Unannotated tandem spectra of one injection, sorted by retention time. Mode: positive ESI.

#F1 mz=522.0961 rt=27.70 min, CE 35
Major (20-100%) at m/z 345.1437 346.1017.

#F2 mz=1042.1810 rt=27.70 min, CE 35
Major (20-100%) at m/z 543.3229 544.2591 691.2518 700.9831 756.2142 855.3459.

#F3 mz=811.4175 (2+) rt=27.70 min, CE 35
Major (20-100%) at m/z 666.1373 680.0650 736.5590 737.3876 1164.5143.
Minor (0-20%) at m/z 667.0323 680.9846 722.5446 723.4596 727.7593 787.8292 788.4747 793.1475 794.0923 994.4133 995.4319 1065.4045 1066.4155 1165.4985 1166.4890 1221.4729 1222.5500.

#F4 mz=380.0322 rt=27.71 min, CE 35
Major (20-100%) at m/z 311.0578 311.9402.
Minor (0-20%) at m/z 309.9798.

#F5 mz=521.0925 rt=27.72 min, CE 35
Major (20-100%) at m/z 345.0370.

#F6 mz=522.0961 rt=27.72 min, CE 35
Major (20-100%) at m/z 345.0778 346.0573.

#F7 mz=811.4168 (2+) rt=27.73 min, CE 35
Major (20-100%) at m/z 666.0330 679.7823 680.5333 736.5488.
Minor (0-20%) at m/z 308.1785 666.8776 722.3308 723.0549 727.6149 737.4417 788.0116 788.8616 793.0665 793.9457 994.3063 1065.3551 1066.4271 1164.4797 1165.4786 1166.4932 1221.4576 1222.4608.

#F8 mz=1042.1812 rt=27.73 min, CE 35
Major (20-100%) at m/z 879.2666 982.4619 1023.4996.
Minor (0-20%) at m/z 687.0366.

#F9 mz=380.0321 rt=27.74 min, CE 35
Major (20-100%) at m/z 311.2397 311.9722.
Minor (0-20%) at m/z 310.1577.

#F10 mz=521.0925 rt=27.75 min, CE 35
Major (20-100%) at m/z 345.0389.

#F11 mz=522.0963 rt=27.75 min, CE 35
Major (20-100%) at m/z 345.0978 346.0781.

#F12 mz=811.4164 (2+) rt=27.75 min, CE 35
Major (20-100%) at m/z 666.0917 680.0295 736.5718.
Minor (0-20%) at m/z 308.2470 667.0217 680.9382 722.6064 723.3813 727.6907 737.4211 787.7875 788.5698 793.1755 794.1794 994.3658 1065.3843 1066.4165 1164.4125 1165.4771 1166.4164 1221.4259 1222.4670.

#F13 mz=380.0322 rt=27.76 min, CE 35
Major (20-100%) at m/z 311.0084 311.9646.
Minor (0-20%) at m/z 310.1606.

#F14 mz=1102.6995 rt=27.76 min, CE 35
Major (20-100%) at m/z 486.3104 648.3174 665.2161 666.2588 1044.3866 1084.4429.
Minor (0-20%) at m/z 339.2616 485.2524 487.1971 504.0533 505.2102 515.2075 607.3101 608.3868 647.2228 746.2440 834.7969 892.4198 893.3981 971.2788 989.5234 1043.6885.

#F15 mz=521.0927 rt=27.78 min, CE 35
Major (20-100%) at m/z 345.0425.

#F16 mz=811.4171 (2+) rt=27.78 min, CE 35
Major (20-100%) at m/z 680.0714 736.5897.
Minor (0-20%) at m/z 665.7493 666.4957 680.9891 722.4076 723.0864 727.6946 737.4541 787.7451 788.5660 793.0763 794.0402 994.4218 995.4341 1065.3695 1066.4023 1164.4004 1165.4397 1166.4213 1221.5146 1222.4989.

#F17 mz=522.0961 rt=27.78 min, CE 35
Major (20-100%) at m/z 345.0576 346.0721.

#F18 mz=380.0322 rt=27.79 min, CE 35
Major (20-100%) at m/z 311.1097 311.9633.
Minor (0-20%) at m/z 310.0825.

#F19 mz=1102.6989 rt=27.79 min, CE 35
Major (20-100%) at m/z 486.2605 648.3173 665.1834 666.3066 1044.3756 1084.6310.
Minor (0-20%) at m/z 339.2094 485.3011 487.2291 504.1558 505.2937 514.3513 536.1650 607.1896 608.2424 646.6344 647.2484 874.4706 892.4196 893.4368 971.2784 1083.8848.

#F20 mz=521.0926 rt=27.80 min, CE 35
Major (20-100%) at m/z 345.0694.

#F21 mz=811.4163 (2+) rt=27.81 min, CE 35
Major (20-100%) at m/z 666.0087 680.0301 722.6422 736.5700 1164.4830.
Minor (0-20%) at m/z 308.1585 666.9545 680.8901 723.5554 727.6443 728.5840 737.4228 788.2497 788.9756 793.0624 793.9906 994.3643 1065.3618 1066.3561 1165.5662 1221.4987 1222.4838.

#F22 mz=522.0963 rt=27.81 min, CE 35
Major (20-100%) at m/z 345.0829 346.0899.

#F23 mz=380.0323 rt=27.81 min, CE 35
Major (20-100%) at m/z 310.9890 311.9438.
Minor (0-20%) at m/z 309.9893.

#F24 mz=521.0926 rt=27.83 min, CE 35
Major (20-100%) at m/z 345.0392.

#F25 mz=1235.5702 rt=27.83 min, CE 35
Major (20-100%) at m/z 400.2909 969.2037 1052.7910.

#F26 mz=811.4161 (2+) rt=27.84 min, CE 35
Major (20-100%) at m/z 666.1025 680.0698 736.5875.
Minor (0-20%) at m/z 666.9616 680.8684 722.6686 723.4825 727.5460 737.4431 788.0724 789.1030 793.0432 793.7859 994.3921 995.4786 1065.3431 1066.4633 1164.4498 1165.4666 1166.4902 1221.5049 1222.5051.

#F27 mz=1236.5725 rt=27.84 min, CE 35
Major (20-100%) at m/z 749.6846 1126.3257.
Minor (0-20%) at m/z 916.2362.

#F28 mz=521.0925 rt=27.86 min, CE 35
Major (20-100%) at m/z 345.0821.

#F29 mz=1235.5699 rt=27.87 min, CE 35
Major (20-100%) at m/z 818.6830.

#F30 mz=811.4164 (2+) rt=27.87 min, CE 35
Major (20-100%) at m/z 680.0359 736.5204 737.3779.
Minor (0-20%) at m/z 308.2416 665.7482 666.4818 680.8276 722.3408 723.0068 727.6037 788.1119 788.9795 793.1657 994.3492 1065.3923 1066.3970 1164.4198 1165.4438 1166.4443 1221.4622 1222.4580 1223.4614.

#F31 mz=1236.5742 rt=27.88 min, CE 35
Major (20-100%) at m/z 362.2282 555.0907 863.1826 878.6400 1010.3053.

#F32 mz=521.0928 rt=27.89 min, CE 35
Major (20-100%) at m/z 345.0466.

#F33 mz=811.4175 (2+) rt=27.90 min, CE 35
Major (20-100%) at m/z 666.0517 679.6856 680.4556 722.5598 736.2504 736.9833 788.0864 1164.4093 1165.4468.
Minor (0-20%) at m/z 308.1447 666.8821 723.4245 727.7209 789.0052 792.7935 793.5311 994.3923 1065.3224 1066.3427 1166.3929 1221.4650 1222.5496.

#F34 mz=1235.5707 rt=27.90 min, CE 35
Major (20-100%) at m/z 450.4670 597.9420 859.5995 961.5618 1206.9749.
Minor (0-20%) at m/z 463.4046.

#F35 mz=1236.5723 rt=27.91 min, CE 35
Major (20-100%) at m/z 591.1324.

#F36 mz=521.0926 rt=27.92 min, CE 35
Major (20-100%) at m/z 345.0307.

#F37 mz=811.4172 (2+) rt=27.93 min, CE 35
Major (20-100%) at m/z 666.0912 679.9932 736.5439 737.4249 1164.4733.
Minor (0-20%) at m/z 308.2478 666.8531 680.9896 722.5651 723.5244 727.6824 787.7570 788.5694 793.0956 793.9530 994.4301 1065.4133 1066.4209 1165.4612 1166.5189 1221.4946 1222.4812.

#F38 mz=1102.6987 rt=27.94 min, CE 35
Major (20-100%) at m/z 648.3124 665.2250 666.3036 1044.4111 1084.5804.
Minor (0-20%) at m/z 339.2317 357.1685 391.1794 485.2617 486.2563 487.1638 504.2116 607.1987 608.2344 647.2776 746.4251 874.3082 892.3073 893.3859 971.2975 989.4738 1074.4646.

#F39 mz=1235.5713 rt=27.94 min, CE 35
Major (20-100%) at m/z 1001.5029 1130.0208 1144.2734 1152.9650 1172.5170 1201.0806.
Minor (0-20%) at m/z 918.3439 1191.3514.

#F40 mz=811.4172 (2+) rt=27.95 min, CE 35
Major (20-100%) at m/z 666.0275 679.7292 680.4228 736.2561 737.0153.
Minor (0-20%) at m/z 666.9446 681.4404 722.6899 723.5750 727.7146 788.1428 789.1628 793.2097 793.9554 994.4857 1065.3812 1066.3799 1164.4191 1165.4786 1166.5353 1221.4828 1222.4504.

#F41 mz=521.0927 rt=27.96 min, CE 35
Major (20-100%) at m/z 345.0585.

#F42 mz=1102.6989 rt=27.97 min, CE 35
Major (20-100%) at m/z 485.3448 647.2255 648.2322 665.2112 666.2970 1084.7179.
Minor (0-20%) at m/z 339.2535 391.2754 392.3224 486.2278 487.2841 504.2004 505.3064 599.3275 607.1757 608.3722 875.3179 892.5458 971.3114 1043.7114 1044.5063 1084.1169.

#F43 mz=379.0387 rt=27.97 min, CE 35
Major (20-100%) at m/z 309.9734 310.9270.

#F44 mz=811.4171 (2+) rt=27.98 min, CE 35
Major (20-100%) at m/z 680.0302 722.6356 736.6220 737.4553.
Minor (0-20%) at m/z 308.2601 665.8253 666.5002 680.9218 723.4920 727.5611 728.5294 788.1324 788.9584 793.1362 794.0294 1065.4092 1066.4110 1164.4214 1165.4866 1166.5508 1221.4825 1222.5046.

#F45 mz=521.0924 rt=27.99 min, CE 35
Major (20-100%) at m/z 345.0778.

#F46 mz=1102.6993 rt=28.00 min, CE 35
Major (20-100%) at m/z 485.3278 647.2723 648.3213 665.2402 666.2430 1044.3199 1084.5815.
Minor (0-20%) at m/z 339.1704 372.2935 391.2715 486.2730 487.1030 504.2241 607.2513 608.3522 874.9121 892.4600 893.2571 971.3557 989.4675 1043.3604 1083.8247.

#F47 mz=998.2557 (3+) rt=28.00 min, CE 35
Major (20-100%) at m/z 537.2677 856.0585 867.1566 905.5740 940.9794 1112.2139 1174.4274 1183.1337 1188.4557 1210.2921 1228.3208 1282.2965 1390.5265 1498.5510.
Minor (0-20%) at m/z 574.1945 1054.6698 1175.4415 1184.1497 1283.4448 1291.8636 1326.6127 1370.5719.

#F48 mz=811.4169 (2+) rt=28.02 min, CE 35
Major (20-100%) at m/z 680.0508 736.5676.
Minor (0-20%) at m/z 308.2142 666.1218 666.8640 681.0543 722.6082 723.4749 727.7338 737.4364 787.7896 788.4719 793.0439 793.9058 994.3254 1065.4336 1066.4023 1164.4479 1165.4368 1166.5355 1221.4047 1222.4719.

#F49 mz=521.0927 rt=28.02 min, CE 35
Major (20-100%) at m/z 345.0662.

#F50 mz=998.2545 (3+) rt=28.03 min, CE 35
Major (20-100%) at m/z 537.1892 855.8778 884.9050 905.4432 928.1097 940.9316 1112.2125 1174.3824 1183.2368 1210.0164 1228.1866 1282.0321 1282.6682 1390.5868 1498.6193.
Minor (0-20%) at m/z 867.1127 976.3054 1054.6396 1156.3992 1171.8065 1231.4089 1291.6747.

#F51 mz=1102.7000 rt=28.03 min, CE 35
Major (20-100%) at m/z 485.2608 486.1938 648.2462 665.2578 666.2443 1044.3264 1084.6335.
Minor (0-20%) at m/z 339.2086 340.2102 487.0918 504.2554 505.3176 607.2855 608.2943 647.2081 835.3258 892.4691 971.4105 989.2025 1043.5637 1074.5530 1083.9172.

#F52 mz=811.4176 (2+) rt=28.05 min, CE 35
Major (20-100%) at m/z 665.9487 680.0148 736.5483 1164.4746.
Minor (0-20%) at m/z 666.7798 680.9654 722.3727 722.9813 727.7042 737.3245 788.0968 788.9498 793.1884 994.3418 995.4006 1065.3816 1066.4918 1165.4596 1166.4706 1221.4585 1222.5774 1223.5773.

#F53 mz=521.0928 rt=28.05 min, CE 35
Major (20-100%) at m/z 345.0977.

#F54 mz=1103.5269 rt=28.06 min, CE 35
Major (20-100%) at m/z 486.2111 647.1366 648.2200 665.3556 666.2522 1044.2842 1084.5027.
Minor (0-20%) at m/z 339.1322 372.1611 391.1129 485.2902 487.2460 504.3313 607.3229 608.3340 667.2375 892.1993 893.2784 970.9783 989.3618 1045.4225 1085.4849.

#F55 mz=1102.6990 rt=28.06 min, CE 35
Major (20-100%) at m/z 485.3185 486.2950 648.2792 665.1861 666.2549 1084.5342.
Minor (0-20%) at m/z 339.1678 487.2026 504.1447 505.2539 514.1205 515.3500 607.2168 608.3622 647.2809 835.3503 875.5040 892.3165 893.3512 971.5933 989.3297 1044.4537.

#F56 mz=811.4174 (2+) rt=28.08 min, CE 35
Major (20-100%) at m/z 680.0654 736.5586 737.5322.
Minor (0-20%) at m/z 665.7127 666.4658 680.9928 722.3014 722.9678 727.6365 728.4367 788.0203 788.7137 792.7827 793.4931 994.3576 1065.3756 1066.4620 1164.4990 1165.4579 1166.4395 1221.4609 1222.4800.

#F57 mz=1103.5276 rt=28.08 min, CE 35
Major (20-100%) at m/z 485.1996 486.2296 647.3722 648.3662 665.2721 666.2172 667.3090 1084.5193.
Minor (0-20%) at m/z 339.0769 391.1908 487.2332 505.1505 607.4091 608.4192 649.2437 860.4230 892.2300 893.2983 971.5259 989.5310 1044.3025 1085.6185.

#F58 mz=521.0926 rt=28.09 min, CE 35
Major (20-100%) at m/z 345.0599.

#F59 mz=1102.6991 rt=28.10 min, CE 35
Major (20-100%) at m/z 485.3146 486.2462 648.3538 665.1747 666.2118 1044.4724 1084.4949.
Minor (0-20%) at m/z 339.0910 391.3217 487.1569 504.1957 607.1997 608.3102 633.2804 647.2536 746.3188 891.6445 892.5118 893.3260 988.2839 989.4910 1043.7592.

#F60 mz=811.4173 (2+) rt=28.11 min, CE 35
Major (20-100%) at m/z 666.0284 680.0288 736.5217 737.3959 1164.4413.
Minor (0-20%) at m/z 666.8536 680.9253 722.2729 722.8885 727.6216 788.0546 788.8897 793.0742 793.9813 994.3276 995.4129 1065.3896 1066.4504 1165.4429 1166.4974 1221.4768 1222.4996.

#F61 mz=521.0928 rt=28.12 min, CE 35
Major (20-100%) at m/z 345.0677.

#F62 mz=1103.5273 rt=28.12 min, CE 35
Major (20-100%) at m/z 486.1811 647.3345 648.2266 665.2158 666.2369 667.3316 1084.5649.
Minor (0-20%) at m/z 391.2459 392.1529 485.2344 487.2686 515.4579 536.2969 607.1116 608.2067 746.3331 860.6371 892.3521 893.3517 1044.1252 1045.3916 1085.5399.

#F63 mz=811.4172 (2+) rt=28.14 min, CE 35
Major (20-100%) at m/z 666.1190 680.0733 736.5811 1164.4532.
Minor (0-20%) at m/z 308.2089 680.9839 722.6807 723.6091 727.6340 737.4406 787.7816 788.3879 789.1003 793.1256 793.8318 994.4127 1065.4227 1066.4597 1165.4878 1166.5278 1221.5067 1222.4763.

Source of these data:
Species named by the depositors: Spinacia oleracea
Mass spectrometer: LTQ-FT (Thermo Fisher Scientific)
Sample: tissue: leaf; treatment: UV cut film; cultivar: Nihon; organism: Spinacia oleracea
